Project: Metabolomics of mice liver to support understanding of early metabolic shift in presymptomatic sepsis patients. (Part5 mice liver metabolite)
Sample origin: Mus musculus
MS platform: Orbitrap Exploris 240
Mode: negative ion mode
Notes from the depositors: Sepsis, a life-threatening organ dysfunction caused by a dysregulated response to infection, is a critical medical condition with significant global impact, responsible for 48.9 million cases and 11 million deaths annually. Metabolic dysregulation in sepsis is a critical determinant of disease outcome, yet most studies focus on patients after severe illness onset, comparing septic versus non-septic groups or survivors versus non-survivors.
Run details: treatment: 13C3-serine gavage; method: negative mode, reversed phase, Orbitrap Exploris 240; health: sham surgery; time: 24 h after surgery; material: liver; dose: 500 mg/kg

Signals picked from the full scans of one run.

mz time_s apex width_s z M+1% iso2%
406.959 140 9.6e4 4 - - -
614.838 140 9.5e4 4 1 28 -
301.982 140 9.2e4 4 - - -
284.934 140 9.1e4 3 - - -
238.948 140 8.3e4 3 - - -
188.941 140 7.4e4 5 - - -
338.971 140 7.2e4 3 - - -
283.946 140 7.0e4 3 - - -
312.879 140 6.0e4 3 - - -
305.944 140 5.5e4 3 - - -
326.964 140 5.1e4 2 - - -
213.918 140 5.1e4 5 - - -
229.937 140 5.1e4 5 - - -
405.899 140 4.8e4 3 - - -
203.890 140 4.7e4 6 - - -
168.836 140 5.7e4 7 - - -
172.830 140 5.2e4 5 - - -
197.808 141 1.4e5 24 - - -
195.811 142 1.1e5 28 - - -
201.957 142 8.1e4 5 - - -
134.895 142 8.0e4 3 - - -
285.874 144 6.7e4 5 - - -
295.903 144 6.2e4 4 - - -
305.932 144 6.0e4 5 - - -
287.871 144 5.1e4 4 - - -
115.004 144 5.0e4 4 - - -
102.949 144 2.1e5 3 - - -
235.076 144 7.1e4 5 - - -
102.934 145 6.9e4 5 - - -
102.949 147 2.5e5 4 - - -
102.933 147 7.0e4 5 - - -
358.988 148 4.5e4 5 - - -
359.996 148 4.4e4 5 - - -
258.182 149 2.3e5 5 1 10 -
111.020 150 3.1e5 4 1 6 -
219.845 150 2.1e5 101 - - -
221.842 150 1.2e5 102 - - -
199.805 150 6.2e4 34 - - -
116.928 152 3.4e5 54 - - -
144.923 152 3.4e5 3 - - -
161.850 152 2.5e5 17 - - -
173.926 152 2.4e5 3 - - -
163.847 152 2.4e5 25 1 3 37
119.907 152 2.1e5 3 - - -
85.946 152 1.8e5 3 - - -
189.871 152 1.5e5 98 - - -
101.934 152 1.4e5 3 - - -
134.895 152 1.1e5 3 1 15 33
99.926 152 1.0e5 3 - - -
115.921 152 9.5e4 3 - - -
283.856 152 8.0e4 16 - - -
163.897 152 7.9e4 3 - - -
130.936 152 7.2e4 3 - - -
98.939 152 6.4e4 4 - - -
201.958 152 6.3e4 3 - - -
121.904 152 6.1e4 3 - - -
147.947 152 4.3e4 5 - - -
187.874 153 2.1e5 25 - - -
230.843 153 6.3e4 17 - - -
203.844 153 4.4e4 8 - - -
229.874 154 1.7e5 122 - - -
102.934 155 7.3e4 4 - - -
265.851 156 4.6e4 100 - - -
218.939 157 2.7e5 5 - - -
227.960 157 1.5e5 4 - - -
292.871 157 1.5e5 4 - - -
290.010 157 1.2e5 4 - - -
208.910 157 1.1e5 4 - - -
234.934 157 1.0e5 5 - - -
256.894 157 1.0e5 4 - - -
381.943 157 9.0e4 4 - - -
312.911 157 8.5e4 4 - - -
385.891 157 6.9e4 4 1 29 -
250.905 157 6.3e4 4 - - -
260.934 157 6.0e4 5 - - -
311.883 157 5.3e4 4 - - -
348.888 157 5.3e4 4 - - -
225.934 157 5.3e4 4 - - -
330.916 157 5.1e4 5 - - -
270.962 157 4.6e4 4 - - -
219.928 157 4.4e4 4 - - -
134.865 158 3.3e5 8 - - -
228.968 158 3.2e5 4 1 7 -
345.966 158 2.9e5 4 1 14 32
309.989 158 2.5e5 4 - - -
298.906 158 2.4e5 4 1 11 69
217.931 158 1.7e5 4 - - -
262.015 158 1.7e5 4 - - -
136.863 158 1.2e5 10 - - -
244.963 158 1.2e5 4 - - -
220.936 158 9.4e4 4 - - -
373.890 158 8.7e4 4 1 18 30
275.907 158 7.8e4 4 - - -
253.908 158 7.8e4 4 - - -
244.004 158 7.1e4 4 - - -
322.940 158 6.6e4 4 - - -
210.907 158 6.5e4 4 - - -
210.958 158 6.0e4 5 - - -
383.939 158 5.3e4 3 - - -
350.885 158 5.2e4 4 - - -
